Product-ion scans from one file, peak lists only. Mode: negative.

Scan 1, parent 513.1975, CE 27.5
59.0125 26
71.0125 17
85.0282 18
89.0232 13
103.0389 31
147.0806 13
173.0966 14
265.0902 69
307.1189 20
513.1983 100

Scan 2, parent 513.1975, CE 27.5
59.0125 26
71.0125 17
85.0282 18
89.0232 13
103.0389 31
147.0806 13
173.0966 14
265.0902 69
307.1189 20
513.1983 100

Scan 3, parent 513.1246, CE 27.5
97.0283 3
111.0077 6
119.0491 82
120.0526 3
143.0340 4
163.0391 100
164.0424 3
169.0133 16
187.0239 2
325.0924 10

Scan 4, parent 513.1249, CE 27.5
65.0019 7
72.9918 6
73.0282 7
83.0126 5
97.0283 15
111.0077 18
119.0491 100
143.0340 15
163.0392 88
169.0134 59

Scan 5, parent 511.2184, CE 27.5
59.0125 34
71.0125 16
85.0283 16
101.0231 11
103.0389 28
137.0234 14
219.1386 10
263.1287 9
265.0926 28
511.2188 100

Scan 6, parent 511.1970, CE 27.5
59.0125 100
68.9969 23
71.0125 19
85.0282 25
97.0283 10
151.0391 12
209.1177 19
327.1963 9
467.2072 12
511.1974 40

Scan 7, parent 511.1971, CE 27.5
59.0125 100
68.9969 27
71.0125 22
85.0282 25
97.0283 11
151.0391 13
163.0392 10
327.1970 12
467.2066 14
511.1967 44

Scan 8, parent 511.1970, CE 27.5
59.0125 56
67.0176 12
69.0332 16
83.0125 9
85.0282 82
97.0283 11
162.8381 12
467.2075 11
469.1857 35
511.1966 100

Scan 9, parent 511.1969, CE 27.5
59.0125 100
60.0159 1
121.0286 1
183.1383 1
209.1179 1

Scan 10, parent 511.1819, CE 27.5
59.0125 100
61.9869 15
71.0126 34
73.0282 16
101.0232 15
209.1174 40
263.1280 16
349.1662 21
425.1800 31
467.1926 53

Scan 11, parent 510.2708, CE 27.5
61.9870 100
152.9950 1
281.2497 1
282.2512 3

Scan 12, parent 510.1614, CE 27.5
59.0125 93
71.0125 35
93.0334 28
101.0233 28
103.0389 55
146.0237 100
164.0343 78
265.0927 43
348.1825 42
434.1710 27

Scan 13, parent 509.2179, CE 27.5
73.0282 100
74.0314 1
435.1801 2
509.2156 1

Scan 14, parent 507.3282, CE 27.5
61.9870 100
70.0171 3
78.9578 4
152.9950 5
279.2326 24
280.2379 2

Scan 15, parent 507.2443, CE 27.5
59.0125 100
71.0125 10
73.0281 4
85.0282 5
101.0232 8
113.0232 4
243.1599 3
387.2024 16
405.2127 12
447.2236 10

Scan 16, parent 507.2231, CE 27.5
59.0125 39
71.0125 22
85.0282 11
101.0232 13
113.0232 10
132.0570 14
146.0363 17
255.1752 30
283.1702 22
301.1808 100

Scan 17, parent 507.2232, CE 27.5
59.0124 26
71.0125 13
73.0281 11
101.0231 8
164.0470 9
196.0369 9
285.1493 21
287.1649 38
465.2135 9
507.2234 100

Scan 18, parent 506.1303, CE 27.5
59.0125 22
243.0169 5
271.0119 27
272.0199 31
286.0356 100
287.0431 55
301.0588 18
302.0667 90
303.0701 4
506.1299 73

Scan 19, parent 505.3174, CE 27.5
57.0332 9
59.0125 8
109.0647 53
313.2536 9
341.2840 6
389.3060 11
443.3179 5
461.3267 40
462.3308 5
505.3164 100

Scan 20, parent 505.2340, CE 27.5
59.0119 51
97.0646 8
198.0916 47
199.0952 8
373.2740 8
387.2903 9
399.2900 11
417.3003 6
447.3108 100
448.3155 7

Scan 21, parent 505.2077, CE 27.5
59.0125 21
71.0125 10
73.0282 16
97.0283 10
111.0076 35
119.0491 77
143.0340 39
169.0133 40
217.1228 38
317.1756 100

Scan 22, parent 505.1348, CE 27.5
59.0125 7
71.0125 6
85.0281 4
93.0333 59
108.0203 3
113.0233 5
137.0233 100
190.0264 5
205.0500 4
367.1033 3

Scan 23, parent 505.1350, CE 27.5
59.0125 18
93.0333 90
137.0234 100
175.0027 13
190.0264 36
191.0338 7
205.0500 40
213.0916 7
353.0876 11
367.1032 51

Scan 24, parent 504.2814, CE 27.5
59.0123 5
61.9870 100
157.0644 1
244.7886 1
267.2325 5
268.2358 8
275.8897 1
357.9339 1
404.3498 1
444.3273 1

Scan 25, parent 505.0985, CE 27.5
59.0125 32
109.9997 11
152.0107 11
165.9897 12
243.0295 13
255.0298 22
271.0245 37
300.0273 77
301.0349 64
505.0985 100

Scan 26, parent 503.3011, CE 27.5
69.0333 7
109.0647 59
329.2483 25
357.2796 20
383.2587 13
401.2692 55
402.2726 5
445.2547 18
459.3114 22
503.3011 100

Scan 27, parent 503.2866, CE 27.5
59.0125 100
60.0160 1
61.0168 1
71.0126 1
85.0286 1
101.0234 2
111.0079 1
113.0233 1
270.0411 1
401.2556 2

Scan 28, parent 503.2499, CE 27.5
59.0125 100
71.0125 27
73.0282 8
85.0282 21
89.0231 8
101.0232 11
113.0232 16
137.0233 5
161.0443 5
399.2367 5

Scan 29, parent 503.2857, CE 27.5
59.0125 100
71.0126 5
73.0282 9
83.0489 4
85.0646 5
198.0915 10
287.2014 5
401.2542 7
443.2640 7
445.2960 34

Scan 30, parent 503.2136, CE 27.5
59.0125 100
60.0158 1
71.0125 4
73.0283 1
83.0128 1
85.0281 2
89.0232 2
101.0232 3
113.0234 3
443.2303 3

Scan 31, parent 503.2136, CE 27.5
59.0125 100
60.0158 1
71.0125 4
73.0283 1
83.0128 1
85.0281 2
89.0232 2
101.0232 3
113.0234 3
443.2303 3

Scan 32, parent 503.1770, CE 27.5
59.0125 18
71.0125 8
89.0233 7
149.0233 19
164.0469 22
175.0028 25
190.0264 75
205.0499 93
223.0607 43
503.1766 100

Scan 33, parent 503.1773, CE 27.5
59.0125 24
71.0125 13
101.0232 6
149.0235 27
164.0469 22
175.0027 39
190.0263 92
205.0499 83
223.0607 38
503.1771 100

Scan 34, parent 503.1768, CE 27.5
57.0332 7
59.0125 24
71.0125 11
101.0233 8
138.0676 24
153.0912 65
211.1334 22
255.1235 100
279.1238 23
321.1339 10

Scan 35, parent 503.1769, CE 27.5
59.0125 22
71.0125 13
149.0235 23
164.0470 22
175.0028 29
190.0263 90
205.0499 100
223.0606 45
265.0714 16
503.1768 96

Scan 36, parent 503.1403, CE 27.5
59.0125 39
71.0125 23
75.0075 27
149.0235 24
164.0471 23
190.0262 22
223.0607 37
265.0714 49
297.0826 68
503.1390 100

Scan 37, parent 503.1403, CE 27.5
59.0125 84
71.0125 39
75.0074 32
149.0235 32
190.0262 31
205.0495 32
223.0607 49
265.0709 41
297.0823 81
503.1346 100

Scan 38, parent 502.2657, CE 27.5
59.0125 2
61.9870 100

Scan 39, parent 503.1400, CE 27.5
59.0125 76
71.0125 47
85.0282 31
89.0231 47
101.0231 26
103.0388 62
149.0444 19
179.0341 20
211.0605 20
265.0927 100

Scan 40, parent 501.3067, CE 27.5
59.0125 100
71.0124 4
85.0283 1
89.0231 2
101.0232 3
113.0232 5
161.0448 2
279.2327 93
280.2362 5
293.2493 2

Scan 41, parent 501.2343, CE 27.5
59.0125 100
71.0126 17
73.0283 9
83.0126 4
85.0283 7
89.0231 9
101.0232 9
111.0081 2
113.0233 13
119.0337 4

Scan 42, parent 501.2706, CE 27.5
59.0125 100
71.0125 1
101.0231 1

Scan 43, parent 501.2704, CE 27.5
59.0125 100

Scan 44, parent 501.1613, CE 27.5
59.0125 40
149.0234 50
164.0470 45
206.0574 32
221.0815 37
223.0605 71
239.1285 63
265.0713 99
295.1050 63
501.1613 100

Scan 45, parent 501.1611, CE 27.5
59.0125 60
149.0234 58
164.0468 45
190.0263 70
205.0498 79
223.0605 54
265.0711 67
295.1044 86
441.1396 43
501.1591 100

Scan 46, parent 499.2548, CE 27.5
59.0125 100
71.0126 3
73.0281 3
85.0283 2
89.0232 1
101.0232 3
113.0234 1
395.2232 2
397.2234 1
439.2177 3

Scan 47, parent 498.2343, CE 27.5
59.0125 18
71.0125 16
85.0283 7
89.0232 9
101.0231 9
113.0232 7
156.0809 30
172.0760 9
174.0916 11
498.2344 100

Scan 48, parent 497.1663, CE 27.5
59.0125 42
71.0125 15
85.0282 35
95.0125 16
103.0389 52
108.0205 17
136.0155 100
149.0236 17
249.0765 49
497.1657 99

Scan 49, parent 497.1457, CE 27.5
59.0125 24
71.0125 4
117.0334 12
173.0602 4
215.0706 4
217.0501 5
319.0605 8
335.0923 100
336.0958 6
497.1447 75

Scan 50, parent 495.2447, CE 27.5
57.0331 4
59.0125 100
71.0126 7
85.0283 9
87.0438 5
103.0388 61
173.0961 5
247.0972 12
261.1133 5
265.0923 7

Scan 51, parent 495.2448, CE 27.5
57.0333 4
59.0125 100
71.0126 5
85.0283 7
103.0389 66
173.0965 5
247.0973 12
261.1130 6
265.0924 7
289.1062 4

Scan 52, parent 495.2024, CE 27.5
59.0125 100
78.9578 1
121.0285 1
160.8412 34
198.0915 2
223.2056 2
245.0441 1
335.0887 1
435.0670 1

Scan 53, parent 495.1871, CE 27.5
109.0283 9
121.0285 23
122.0363 17
149.0234 17
161.0235 7
231.1388 7
243.1388 12
261.1494 100
289.1444 100
495.1869 27

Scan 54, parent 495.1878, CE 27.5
59.0125 9
95.0489 10
121.0284 9
122.0363 15
163.0754 100
191.0704 19
261.1493 29
289.1450 23
333.1689 14
495.1827 23

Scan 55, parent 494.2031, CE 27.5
59.0125 100
71.0125 22
85.0280 11
101.0232 11
291.1603 9
407.1704 19
425.1819 19
449.1810 16
467.1934 9
494.2056 14

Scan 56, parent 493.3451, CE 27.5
65.1726 16
66.2622 15
66.8239 14
69.5185 100
70.3736 14
99.1483 14
368.8690 17
493.3455 26

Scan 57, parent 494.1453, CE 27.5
209.0811 9
227.0216 5
255.0170 31
256.0249 25
270.0406 100
271.0481 41
284.0561 5
285.0641 89
286.0717 47
494.1451 14

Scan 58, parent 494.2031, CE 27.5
59.0125 100
71.0125 22
85.0280 11
101.0232 11
291.1603 9
407.1704 19
425.1819 19
449.1810 16
467.1934 9
494.2056 14

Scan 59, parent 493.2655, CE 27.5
59.0125 100
71.0125 22
73.0282 10
85.0282 23
101.0232 14
113.0234 7
189.0914 16
209.0300 11
259.1331 17
287.1278 7

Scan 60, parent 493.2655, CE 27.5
59.0125 100
71.0125 22
73.0282 10
85.0282 23
101.0232 14
113.0234 7
189.0914 16
209.0300 11
259.1331 17
287.1278 7

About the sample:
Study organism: Citrus trifoliata
MS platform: Q Exactive
Study: Reference metabolome of Citrus trifoliata, several tissues, redundant spectra removed
